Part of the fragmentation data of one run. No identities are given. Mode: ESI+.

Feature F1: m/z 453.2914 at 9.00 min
133.084 13
177.109 11
188.100 9
289.158 16
337.305 21
450.784 10
453.291 100

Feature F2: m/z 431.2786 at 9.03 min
297.278 6
311.292 100
312.297 24
313.296 6
428.279 5
428.768 6
429.316 6
431.280 8

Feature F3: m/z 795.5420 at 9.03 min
795.541 100

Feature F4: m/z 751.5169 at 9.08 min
133.088 1
751.516 100

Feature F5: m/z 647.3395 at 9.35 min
479.322 5
527.383 9
528.394 3
647.341 100

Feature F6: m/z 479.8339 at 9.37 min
102.067 18
133.085 70
144.077 44
166.089 21
175.097 16
177.110 100
221.137 21
289.160 22
333.186 37
377.210 33
399.273 22
437.231 19

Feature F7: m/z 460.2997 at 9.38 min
133.085 13
177.110 9
457.311 7
458.278 6
460.299 100

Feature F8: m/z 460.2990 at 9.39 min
133.085 7
166.088 6
177.110 12
221.137 5
333.192 4
377.211 6
437.238 4
457.283 4
457.788 5
460.299 100

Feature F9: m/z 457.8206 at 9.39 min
133.084 100
144.075 52
333.184 55
435.281 42

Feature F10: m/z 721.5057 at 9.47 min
283.257 5
721.506 100

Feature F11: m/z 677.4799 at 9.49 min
133.088 2
677.479 100

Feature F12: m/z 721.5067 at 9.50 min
721.504 100

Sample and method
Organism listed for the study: Homo sapiens
Instrument: maXis
This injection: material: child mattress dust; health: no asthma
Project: Mattress Dust
Repository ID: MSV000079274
